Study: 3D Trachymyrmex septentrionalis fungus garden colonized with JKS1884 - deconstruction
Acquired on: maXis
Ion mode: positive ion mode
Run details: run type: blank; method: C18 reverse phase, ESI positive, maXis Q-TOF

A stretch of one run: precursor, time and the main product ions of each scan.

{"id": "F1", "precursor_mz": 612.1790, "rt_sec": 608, "mass_to_charge": [167.0557, 239.0933, 285.0109, 299.0634, 355.0671, 356.0641, 418.9912, 608.6646, 609.6745, 610.6705], "i": [0.50, 0.73, 0.57, 0.40, 0.51, 0.30, 0.30, 0.80, 1.00, 0.37]}

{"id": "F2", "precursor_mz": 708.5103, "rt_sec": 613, "mass_to_charge": [439.2029, 495.2654, 496.2696, 551.3282, 552.3309, 607.3908, 608.3938, 609.3995, 663.4523, 664.4546], "i": [0.15, 0.92, 0.34, 1.00, 0.35, 0.78, 0.34, 0.08, 0.46, 0.24]}

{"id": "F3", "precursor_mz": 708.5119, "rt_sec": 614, "mass_to_charge": [439.2013, 495.2646, 496.2689, 551.3268, 552.3312, 553.3342, 607.3901, 608.3945, 663.4542, 664.4605], "i": [0.18, 0.96, 0.28, 1.00, 0.35, 0.06, 0.86, 0.31, 0.46, 0.21]}

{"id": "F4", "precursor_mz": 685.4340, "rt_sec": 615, "mass_to_charge": [685.4343], "i": [1.00]}

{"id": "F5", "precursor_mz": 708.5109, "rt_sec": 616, "mass_to_charge": [439.2037, 495.2659, 496.2690, 497.2709, 551.3276, 552.3295, 607.3875, 608.3943, 663.4528, 664.4557], "i": [0.18, 0.89, 0.35, 0.09, 1.00, 0.33, 0.70, 0.27, 0.34, 0.16]}

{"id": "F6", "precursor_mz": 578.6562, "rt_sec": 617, "mass_to_charge": [111.1178, 267.2656, 296.3331, 300.3256, 301.3270, 324.3568, 352.3861, 562.6257, 576.6411, 578.6581], "i": [0.03, 0.05, 0.04, 0.25, 0.08, 0.03, 0.04, 0.03, 0.09, 1.00]}

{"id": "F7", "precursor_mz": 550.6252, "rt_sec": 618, "mass_to_charge": [267.2695, 268.2691, 284.3323, 296.3293, 297.3328, 338.3804, 356.3895, 534.5895, 548.6097, 550.6251], "i": [0.21, 0.03, 0.06, 0.31, 0.06, 0.03, 0.16, 0.06, 0.06, 1.00]}

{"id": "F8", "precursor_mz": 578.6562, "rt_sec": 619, "mass_to_charge": [239.2347, 267.2678, 270.3121, 282.2756, 300.3266, 301.3283, 326.3763, 327.3807, 576.6415, 578.6578], "i": [0.04, 0.03, 0.06, 0.03, 0.17, 0.04, 0.08, 0.05, 0.11, 1.00]}

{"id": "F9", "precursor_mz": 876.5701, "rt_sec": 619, "mass_to_charge": [146.9817, 603.5393, 625.5183, 626.5142, 627.5254, 749.5159, 750.5108, 808.5821, 809.5854, 811.6130], "i": [0.67, 0.19, 0.43, 0.15, 0.08, 0.52, 0.10, 1.00, 0.29, 0.08]}

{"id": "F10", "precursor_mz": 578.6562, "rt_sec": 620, "mass_to_charge": [270.3142, 282.2749, 295.3005, 296.3274, 300.3233, 301.3253, 324.3574, 352.3883, 576.6447, 578.6557], "i": [0.08, 0.04, 0.05, 0.04, 0.17, 0.05, 0.04, 0.04, 0.11, 1.00]}

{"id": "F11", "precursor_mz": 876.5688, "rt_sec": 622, "mass_to_charge": [146.9810, 603.5370, 604.5389, 625.5159, 626.5219, 749.5035, 750.5127, 808.5804, 809.5853, 810.5908], "i": [1.00, 0.21, 0.17, 0.50, 0.24, 0.75, 0.29, 0.88, 0.49, 0.22]}

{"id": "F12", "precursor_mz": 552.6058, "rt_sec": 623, "mass_to_charge": [267.2690, 268.2716, 284.3317, 296.3294, 297.3308, 356.3873, 357.3910, 534.5978, 550.6251, 552.6043], "i": [0.19, 0.04, 0.04, 0.48, 0.14, 0.29, 0.06, 0.09, 1.00, 0.53]}

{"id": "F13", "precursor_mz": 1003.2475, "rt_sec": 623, "mass_to_charge": [223.0617, 299.0637, 355.0672, 356.0690, 357.0684, 359.0285, 360.0302, 371.0989, 431.0843, 1003.2425], "i": [0.27, 0.31, 0.64, 0.51, 0.34, 0.34, 0.24, 0.38, 0.23, 1.00]}

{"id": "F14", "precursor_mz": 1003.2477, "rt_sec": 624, "mass_to_charge": [223.0651, 299.0617, 355.0680, 356.0714, 357.0670, 359.0288, 371.0995, 429.0912, 430.0884, 1003.2440], "i": [0.21, 0.39, 0.64, 0.38, 0.33, 0.35, 0.41, 0.22, 0.17, 1.00]}

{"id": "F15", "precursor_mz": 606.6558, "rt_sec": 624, "mass_to_charge": [267.2707, 282.3134, 296.3303, 300.3259, 323.3253, 328.3548, 352.3882, 590.6637, 604.6431, 606.6553], "i": [0.05, 0.03, 0.05, 0.03, 0.04, 0.06, 0.06, 0.04, 0.03, 1.00]}

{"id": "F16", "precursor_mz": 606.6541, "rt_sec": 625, "mass_to_charge": [267.2689, 282.3119, 284.3308, 296.3315, 323.3288, 328.3580, 352.3616, 352.3941, 604.6461, 606.6539], "i": [0.08, 0.03, 0.04, 0.04, 0.06, 0.04, 0.03, 0.05, 0.03, 1.00]}

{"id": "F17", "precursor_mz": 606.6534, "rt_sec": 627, "mass_to_charge": [267.2661, 282.3139, 296.3316, 323.3318, 328.3623, 352.3882, 356.3859, 590.6577, 604.6523, 606.6531], "i": [0.04, 0.04, 0.04, 0.04, 0.04, 0.05, 0.02, 0.04, 0.03, 1.00]}

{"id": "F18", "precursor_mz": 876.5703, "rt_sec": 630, "mass_to_charge": [146.9793, 164.9928, 603.5255, 625.5089, 626.5184, 749.5054, 750.5221, 808.5830, 809.5841, 810.5856], "i": [0.62, 0.11, 0.14, 0.46, 0.16, 0.34, 0.13, 1.00, 0.57, 0.19]}

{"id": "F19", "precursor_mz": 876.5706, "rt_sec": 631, "mass_to_charge": [146.9796, 467.2587, 603.5265, 604.5404, 625.5143, 626.5215, 749.5071, 750.5124, 808.5822, 809.5827], "i": [0.91, 0.11, 0.13, 0.19, 0.52, 0.25, 0.68, 0.19, 1.00, 0.44]}

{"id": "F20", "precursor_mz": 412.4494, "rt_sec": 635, "mass_to_charge": [282.2915, 282.3128, 284.3290, 285.3358, 300.3253, 301.3239, 338.3732, 356.3874, 357.3789, 357.4047], "i": [0.08, 0.13, 0.37, 0.13, 0.30, 0.08, 0.10, 1.00, 0.05, 0.08]}

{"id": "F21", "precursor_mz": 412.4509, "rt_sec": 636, "mass_to_charge": [212.2305, 282.3149, 284.3296, 285.3293, 300.3265, 301.3303, 338.3768, 339.3807, 356.3896, 357.3914], "i": [0.06, 0.17, 0.24, 0.09, 0.24, 0.10, 0.29, 0.07, 1.00, 0.39]}

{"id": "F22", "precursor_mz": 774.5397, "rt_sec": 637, "mass_to_charge": [124.9379, 164.0087, 167.9798, 184.0726, 185.9881, 186.0797, 195.0007, 316.9872, 772.5303, 774.5377], "i": [0.08, 0.11, 0.46, 0.23, 0.24, 0.06, 0.06, 0.06, 0.23, 1.00]}

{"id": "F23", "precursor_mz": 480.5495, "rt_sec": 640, "mass_to_charge": [205.0856, 256.3144, 282.3093, 284.3286, 328.3487, 352.3922, 356.3889, 357.3909, 478.5241, 480.5493], "i": [0.02, 0.04, 0.10, 0.04, 0.03, 0.03, 0.10, 0.03, 0.04, 1.00]}

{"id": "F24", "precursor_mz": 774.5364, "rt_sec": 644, "mass_to_charge": [135.9695, 167.9793, 184.0719, 185.9953, 239.0935, 299.0704, 300.0551, 731.5143, 772.5175, 774.5435], "i": [0.08, 0.25, 0.18, 0.10, 0.10, 0.07, 0.08, 0.11, 0.19, 1.00]}

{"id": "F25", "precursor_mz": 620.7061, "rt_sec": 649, "mass_to_charge": [300.3270, 312.3633, 338.3749, 393.9736, 455.9783, 477.9846, 540.0047, 558.0159, 618.6713, 620.7055], "i": [0.09, 0.02, 0.02, 0.02, 0.02, 0.04, 0.08, 0.02, 0.03, 1.00]}

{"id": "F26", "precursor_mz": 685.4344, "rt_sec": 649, "mass_to_charge": [290.0961, 299.0645, 300.1341, 355.0747, 359.0228, 360.0210, 375.0555, 382.2043, 428.2219, 685.4368], "i": [0.04, 0.04, 0.04, 0.05, 0.06, 0.04, 0.04, 0.05, 0.06, 1.00]}

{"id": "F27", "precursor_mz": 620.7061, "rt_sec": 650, "mass_to_charge": [300.3223, 312.3616, 340.3919, 413.9744, 415.9686, 455.9940, 477.9912, 540.0077, 618.6969, 620.7075], "i": [0.06, 0.02, 0.02, 0.02, 0.03, 0.02, 0.02, 0.07, 0.02, 1.00]}

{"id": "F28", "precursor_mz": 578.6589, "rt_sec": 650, "mass_to_charge": [268.2995, 270.3183, 284.3293, 300.3225, 324.3655, 326.3739, 338.3820, 352.3889, 576.6439, 578.6569], "i": [0.03, 0.04, 0.03, 0.14, 0.03, 0.03, 0.03, 0.02, 0.08, 1.00]}

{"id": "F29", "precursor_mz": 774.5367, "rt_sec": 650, "mass_to_charge": [164.0160, 167.0529, 167.9811, 181.0691, 184.0713, 237.0740, 736.9863, 772.5370, 772.6266, 774.5378], "i": [0.07, 0.06, 0.22, 0.06, 0.16, 0.07, 0.07, 0.09, 0.06, 1.00]}

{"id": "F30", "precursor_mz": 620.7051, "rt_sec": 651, "mass_to_charge": [300.3279, 301.3333, 340.3896, 413.9758, 455.9858, 477.9797, 540.0051, 558.0131, 618.6943, 620.7072], "i": [0.07, 0.02, 0.02, 0.02, 0.02, 0.02, 0.07, 0.03, 0.02, 1.00]}
